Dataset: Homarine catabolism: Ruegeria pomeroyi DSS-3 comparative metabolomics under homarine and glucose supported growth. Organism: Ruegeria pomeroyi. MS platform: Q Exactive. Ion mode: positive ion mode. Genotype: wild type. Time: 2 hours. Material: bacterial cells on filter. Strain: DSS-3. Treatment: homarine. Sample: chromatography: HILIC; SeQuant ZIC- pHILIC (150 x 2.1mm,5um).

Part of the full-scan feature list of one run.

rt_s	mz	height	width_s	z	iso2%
525	112.0761	2.7e4	22	-	-
525	165.1389	2.2e4	17	-	-
525	144.1384	1.9e4	45	-	-
525	164.1073	1.7e4	15	-	-
526	154.0510	1.9e5	16	-	-
526	80.9485	1.6e5	29	-	-
526	125.1304	1.3e5	23	-	-
526	113.0327	9.4e4	16	-	-
526	190.0500	5.6e4	101	-	-
526	109.1016	2.9e4	48	-	-
526	149.0598	2.2e4	21	-	-
526	257.1502	2.0e4	14	-	-
526	328.0857	1.8e4	9	-	-
526	70.0407	1.6e4	10	-	-
527	138.0277	1.9e5	16	-	-
527	216.1069	5.6e4	17	-	-
527	82.9455	5.6e4	24	-	-
527	96.9223	4.5e4	20	-	-
527	228.1433	2.8e4	18	-	-
527	113.0347	1.9e4	11	-	-
527	680.4800	1.9e4	21	-	-
527	140.1070	1.8e4	15	-	-
528	200.1121	1.2e5	17	-	-
528	88.1127	5.6e4	9	-	-
528	181.1225	2.0e4	6	-	-
528	155.5570	1.8e4	12	-	-
529	117.1138	8.6e4	21	-	-
529	292.0357	8.4e4	17	-	-
529	349.9943	3.3e4	14	-	-
529	167.1632	3.1e4	14	-	-
529	157.1700	1.9e4	28	-	-
529	165.1468	1.7e4	18	-	-
529	308.0096	1.6e4	9	-	-
530	153.0904	9.1e4	17	-	-
530	250.0511	7.4e4	38	-	-
530	107.0608	3.6e4	21	-	-
530	148.0345	3.0e4	11	-	-
530	211.1694	3.0e4	40	-	-
530	133.0762	2.3e4	65	-	-
530	237.1960	1.6e4	8	-	-
531	102.0667	1.7e5	4	-	-
531	111.0921	1.7e5	4	-	-
531	113.0713	1.6e5	4	-	-
531	99.0558	1.6e5	4	-	-
531	103.0871	1.5e5	4	-	-
531	128.0821	1.5e5	5	-	-
531	114.0666	1.5e5	4	-	-
531	111.0556	1.3e5	6	-	-
531	151.0975	1.3e5	4	-	-
531	85.0767	1.3e5	4	-	-
531	131.0817	1.3e5	6	-	-
531	125.0824	1.2e5	4	-	-
531	100.0511	1.2e5	5	-	-
531	115.0870	1.2e5	6	-	-
531	138.0664	1.1e5	4	-	-
531	127.0868	1.1e5	4	-	-
531	125.0711	1.1e5	4	-	-
531	109.0765	9.2e4	4	-	-
531	89.0715	9.2e4	4	-	-
531	138.0914	8.7e4	63	-	-
531	228.0689	8.2e4	14	-	-
531	153.0772	8.1e4	4	-	-
531	142.0802	7.7e4	4	-	-
531	103.0507	7.6e4	5	-	-
531	127.0617	7.6e4	5	-	-
531	69.0455	7.5e4	6	-	-
531	96.0562	6.9e4	4	-	-
531	129.1025	6.8e4	12	-	-
531	84.0563	6.8e4	16	-	-
531	117.1025	6.7e4	5	-	-
531	89.0352	6.7e4	21	-	-
531	145.0973	6.6e4	20	-	-
531	141.0659	6.5e4	6	-	-
531	130.0613	6.3e4	4	-	-
531	195.0879	6.2e4	4	-	-
531	176.0923	6.0e4	4	-	-
531	99.0922	5.9e4	8	-	-
531	268.1041	5.8e4	5	-	-
531	127.0503	5.4e4	4	-	-
531	132.0770	5.2e4	3	-	-
531	85.0403	4.9e4	5	-	-
531	157.0973	4.7e4	24	-	-
531	115.0505	4.6e4	7	-	-
531	139.0866	4.4e4	6	-	-
531	111.0669	3.7e4	19	-	-
531	218.1026	3.7e4	7	-	-
531	121.0763	3.6e4	7	-	-
531	233.1124	3.1e4	19	-	-
531	151.0867	2.9e4	11	-	-
531	188.0925	2.9e4	5	-	-
531	198.1236	2.9e4	34	-	-
531	120.0908	2.8e4	57	-	-
531	114.0553	2.7e4	36	-	-
531	154.0863	2.6e4	50	-	-
531	157.0614	2.5e4	15	-	-
531	84.0814	2.5e4	16	-	-
531	155.1180	2.3e4	7	-	-
531	203.1027	1.9e4	13	-	-
531	170.1290	1.8e4	9	-	-
532	294.0325	3.4e4	16	-	-
532	351.9912	3.1e4	13	-	-
532	198.1126	2.1e4	14	-	-
532	409.9499	1.9e4	8	-	-
533	112.0509	5.8e4	29	-	-
533	226.1075	3.5e4	28	-	-
533	193.1338	2.5e4	20	-	-
534	256.2635	4.0e4	39	-	-
534	106.0529	3.3e4	6	-	-
534	283.1266	2.9e4	14	-	-
534	169.1225	1.7e4	6	-	-
534	65.0268	1.6e4	10	-	-
535	128.1435	5.7e4	17	-	-
535	442.1805	3.2e4	17	-	-
536	170.1005	4.2e4	13	-	-
536	234.1854	3.1e4	12	-	-
536	140.0108	2.3e4	17	-	-
536	343.1541	1.9e4	12	-	-
536	148.0395	1.9e4	24	-	-
537	295.1289	1.2e5	16	-	-
537	288.2897	1.9e4	75	-	-
537	222.1488	1.7e4	12	-	-
538	60.0672	2.2e4	7	-	-
538	209.1538	1.7e4	10	-	-
538	244.1181	5.3e4	33	-	-
538	182.0331	4.5e4	43	-	-
538	166.0725	2.7e4	20	-	-
538	193.1589	2.1e4	48	-	-
538	166.0864	1.9e4	11	-	-
538	197.1286	1.8e4	11	-	-
538	256.2273	1.6e4	8	-	-
539	120.0810	2.1e4	25	-	-
539	98.0969	2.1e4	22	-	-
540	313.1759	2.9e4	19	-	-
540	152.1071	1.8e4	16	-	-
541	148.0970	9.2e4	26	-	-
541	98.9847	3.2e4	26	-	-
541	171.0918	2.9e4	18	-	-
541	181.9990	1.7e4	8	-	-
542	198.1280	1.9e4	22	-	-
543	275.1755	1.9e4	14	-	-
543	177.0871	1.8e4	13	-	-
544	733.9950	1.9e4	8	-	-
545	173.1286	1.6e4	19	-	-
546	137.1075	2.0e4	16	-	-
546	183.1017	1.7e4	20	-	-
547	249.1963	1.0e5	39	-	-
547	128.1436	3.1e4	18	-	-
547	116.1073	2.5e4	9	-	-
547	179.1624	2.4e4	41	-	-
547	199.1695	1.7e4	21	-	-
548	160.0970	6.7e4	18	-	-
548	185.1285	2.0e4	6	-	-
549	371.3270	2.2e4	6	-	-
549	101.1078	2.0e4	11	-	-
549	158.9811	1.8e4	20	-	-
550	85.0515	2.2e4	12	-	-
550	67.0298	2.2e4	50	-	-
550	549.0647	2.0e4	6	-	-
550	355.3684	1.9e4	20	-	-
551	224.1282	5.8e4	17	-	-
551	210.1126	4.3e4	15	-	-
551	184.0304	2.8e4	32	-	-
551	123.0807	2.5e4	7	-	-
551	724.0131	2.0e4	19	-	-
552	557.0534	3.0e4	4	-	-
552	133.0637	2.3e4	69	-	-
552	211.9845	2.0e4	16	-	-
553	102.0554	2.4e4	10	-	-
553	149.0599	2.1e4	22	-	-
554	209.9875	2.9e4	29	-	-
554	115.1233	2.6e4	25	-	-
554	179.1260	2.0e4	13	-	-
555	273.1234	3.7e4	26	-	-
555	168.1232	2.3e4	14	-	-
555	101.0350	2.2e4	6	-	-
556	345.0032	1.7e4	6	-	-
557	157.1700	2.7e4	20	-	-
557	142.0864	2.2e4	12	-	-
558	870.0793	3.5e4	6	-	-
558	169.0936	3.4e4	6	-	-
558	397.0443	1.9e4	9	-	-
560	160.1218	6.5e4	15	-	-
560	364.5522	3.0e4	11	-	-
562	85.0767	7.2e4	10	-	-
562	200.0078	4.1e4	8	-	-
563	145.0973	5.7e4	12	-	-
563	136.0216	4.0e4	11	-	-
563	416.5562	3.5e4	5	-	-
563	123.0808	2.5e4	10	-	-
563	166.0499	2.5e4	5	-	-
563	159.1149	7.4e4	15	-	-
563	392.0520	5.1e4	12	-	-
563	120.0961	3.8e4	9	-	-
564	70.0659	1.7e5	19	-	-
565	117.0743	7.6e4	14	-	-
565	212.1435	4.4e4	26	-	-
566	160.1247	4.4e4	15	-	-
567	76.1035	9.4e4	14	-	-
567	714.0291	7.0e4	18	-	-
567	552.5603	5.5e4	14	-	-
568	492.3244	6.7e4	6	-	-
568	714.5641	4.8e4	8	-	-
568	471.5570	4.6e4	7	-	-
568	363.5537	4.5e4	9	-	-
568	367.5475	4.1e4	13	-	-
568	502.0522	3.1e4	8	-	-
568	124.0870	3.1e4	5	-	-
569	136.0758	6.2e4	15	-	-
569	133.0609	5.5e4	14	-	-
569	106.0530	4.3e4	35	-	-
571	473.5536	7.5e4	9	-	-
571	394.0483	4.6e4	7	-	-
572	389.0565	1.4e5	31	-	-
572	182.0813	1.4e5	17	-	-
572	61.0485	5.8e4	33	-	-
572	213.0936	5.3e4	18	-	-
574	664.0578	1.3e5	6	-	-
574	198.0107	1.9e5	34	-	-
574	874.0736	1.9e5	23	-	-
574	495.0631	1.8e5	31	-	-
574	99.0558	1.4e5	5	-	-
574	549.0650	1.2e5	21	-	-
574	125.0711	1.1e5	8	-	-
574	166.0864	1.1e5	10	-	-
574	228.0690	1.1e5	5	-	-
574	156.9841	7.7e4	23	-	-
575	161.1299	1.7e5	10	-	-
575	450.0480	1.6e5	38	-	-
575	871.0783	1.4e5	18	-	-
576	395.0475	1.8e5	29	-	-
576	419.5523	1.6e5	24	-	-
576	604.0648	1.5e5	22	-	-
576	102.0554	1.4e5	11	-	-
576	720.0194	1.3e5	48	-	-
576	270.1482	1.2e5	30	-	-
576	344.0414	9.3e4	20	-	-
577	718.0222	1.5e5	47	-	-
577	372.1801	1.5e5	9	-	-
577	447.0522	1.3e5	27	-	-
577	234.0769	1.3e5	11	-	-
577	713.5656	1.1e5	8	-	-
577	366.5484	1.0e5	7	-	-
577	321.1771	9.8e4	6	-	-
578	126.0552	1.9e5	9	-	-
578	161.6247	1.8e5	11	-	-
578	199.0479	1.7e5	7	-	-
578	205.1183	1.4e5	9	-	-
578	81.0454	1.4e5	132	-	-
578	656.0698	1.3e5	30	-	-
578	94.0456	1.1e5	42	-	-
578	226.7767	1.1e5	15	-	-
578	337.0515	9.7e4	23	-	-
578	289.0413	8.3e4	11	-	-
579	716.0253	1.3e5	46	-	-
579	169.0723	1.3e5	13	-	-
579	343.1591	1.2e5	6	-	-
579	123.8362	6.3e4	11	-	-
580	95.0245	1.8e5	332	-	-
580	723.0521	1.7e5	11	-	-
580	141.0006	1.0e5	30	-	-
580	611.0550	7.2e4	22	-	-
581	178.1591	1.4e5	161	-	-
581	311.5483	1.0e5	14	-	-
581	214.0985	9.5e4	9	-	-
581	714.0305	8.3e4	7	-	-
581	505.0484	8.2e4	15	-	-
581	138.0914	7.3e4	19	-	-
582	662.0606	1.8e5	34	-	-
582	739.5680	5.9e4	7	-	-
583	873.0747	1.9e5	20	-	-
583	339.0486	1.7e5	21	-	-
583	164.1435	1.1e5	92	-	-
583	91.0297	9.4e4	152	-	-
583	313.5455	6.7e4	11	-	-
584	420.5507	1.5e5	20	-	-
584	365.5504	1.2e5	7	-	-
584	156.9842	7.9e4	23	-	-
584	107.0607	3.9e4	6	-	-
585	418.5534	1.6e5	12	-	-
585	445.0550	1.6e5	19	-	-
585	100.0762	1.6e5	490	-	-
585	876.0706	1.3e5	10	-	-
585	713.5668	7.3e4	4	-	-
585	714.5646	7.0e4	7	-	-
585	443.0579	6.3e4	7	-	-
585	289.0411	5.8e4	12	-	-
585	666.0547	5.1e4	7	-	-
586	241.1548	6.7e4	60	-	-
586	366.5490	6.7e4	9	-	-
586	213.0937	4.4e4	9	-	-
586	230.0470	3.2e4	11	-	-
587	148.0969	9.4e4	11	-	-
587	152.9832	3.9e4	10	-	-
588	171.0843	3.4e4	5	-	-
588	157.1700	3.0e4	29	-	-
589	452.0452	5.1e4	10	-	-
589	158.9811	3.0e4	17	-	-
589	314.5442	2.8e4	7	-	-
589	345.0027	2.7e4	12	-	-
589	145.0973	1.8e4	6	-	-
590	417.5549	1.1e5	15	-	-
590	817.0762	3.6e4	10	-	-
590	181.0115	2.9e4	8	-	-
590	733.9964	2.7e4	14	-	-
590	142.1227	2.7e4	16	-	-
591	194.0098	5.6e4	20	-	-
591	551.5607	5.4e4	9	-	-
591	127.0728	3.5e4	13	-	-
591	601.0686	3.2e4	9	-	-
591	169.0357	2.6e4	8	-	-
591	211.9844	2.7e4	11	-	-
591	548.0665	2.0e4	6	-	-
592	119.0835	2.3e4	21	-	-
592	111.0669	2.0e4	13	-	-
592	208.1697	1.9e4	9	-	-
592	98.0970	1.8e4	8	-	-
592	67.0298	1.7e4	13	-	-
593	106.0527	2.8e4	5	-	-
593	392.2877	2.7e4	62	-	-
593	329.2798	1.8e4	8	-	-
595	93.0408	5.0e4	85	-	-
595	209.0430	4.5e4	17	-	-
595	95.0190	2.9e4	59	-	-
595	128.1071	2.0e4	9	-	-
596	173.1286	1.7e4	6	-	-
596	186.1852	1.7e4	7	-	-
597	84.0580	2.3e4	25	-	-
598	182.0814	2.9e4	15	-	-
598	107.0707	2.6e4	20	-	-
599	313.9834	4.7e4	8	-	-
599	106.0529	3.3e4	20	-	-
600	138.0914	7.1e4	16	-	-
600	100.1125	6.5e4	5	-	-
600	124.1003	3.1e4	16	-	-
600	141.0065	2.2e4	16	-	-
601	144.0784	6.9e4	12	-	-
601	275.1350	5.0e4	8	-	-
601	242.2228	4.7e4	31	-	-
601	240.1425	3.8e4	25	-	-
601	256.2636	3.0e4	38	-	-
601	109.1016	2.7e4	18	-	-
601	213.0937	2.3e4	14	-	-
601	140.0108	2.1e4	10	-	-
601	161.5413	2.0e4	9	-	-
601	367.0714	2.0e4	7	-	-
601	95.0443	1.9e4	23	-	-
601	133.0616	1.9e4	8	-	-
601	233.1123	1.6e4	10	-	-
602	339.3454	9.0e4	15	-	-
602	182.0332	8.5e4	13	-	-
602	385.1288	7.4e4	8	-	-
602	103.1316	6.5e4	21	-	-
602	269.0397	5.8e4	7	-	-
602	244.1181	5.2e4	6	-	-
602	98.9847	4.2e4	11	-	-
602	304.1504	3.5e4	9	-	-
602	279.1189	3.0e4	9	-	-
602	154.1227	2.8e4	13	-	-
602	346.0551	2.5e4	9	-	-
602	336.3260	2.5e4	12	-	-
602	154.0445	2.0e4	44	-	-
602	160.0970	2.0e4	37	-	-
603	163.0734	1.1e5	8	-	-
603	185.0922	9.1e4	9	-	-
603	250.9879	6.7e4	9	-	-
603	155.0872	4.1e4	6	-	-
603	184.0304	3.8e4	22	-	-
603	226.1076	3.7e4	14	-	-
603	146.0698	2.9e4	10	-	-
603	100.0398	2.8e4	47	-	-
603	256.1658	2.8e4	18	-	-
603	193.1589	2.4e4	13	-	-
603	230.2479	2.4e4	52	-	-
603	193.1337	2.3e4	21	-	-
603	151.0867	2.2e4	13	-	-
603	389.0908	2.1e4	5	-	-
603	99.0446	2.0e4	8	-	-
603	417.1277	1.9e4	7	-	-
604	117.1138	1.2e5	6	-	-
604	153.0903	1.1e5	6	-	-
604	263.9988	6.0e4	6	-	-
604	96.9223	5.1e4	9	-	-
604	141.0509	4.5e4	5	-	-
604	285.9806	3.6e4	6	-	-
604	95.0861	3.6e4	10	-	-
604	174.1126	2.4e4	9	-	-
604	104.0374	2.4e4	23	-	-
604	200.9623	2.3e4	5	-	-
604	145.0627	2.2e4	6	-	-
604	110.0605	2.1e4	7	-	-
604	245.0955	2.0e4	7	-	-
604	97.0653	1.9e4	12	-	-
605	206.0401	1.7e5	7	-	-
605	240.0535	1.0e5	6	-	-
605	82.9456	8.5e4	8	-	-
605	292.0358	6.8e4	13	-	-
605	220.1289	5.4e4	6	-	-
605	82.0532	4.2e4	31	-	-
605	222.0140	3.5e4	6	-	-
605	131.0340	3.0e4	8	-	-
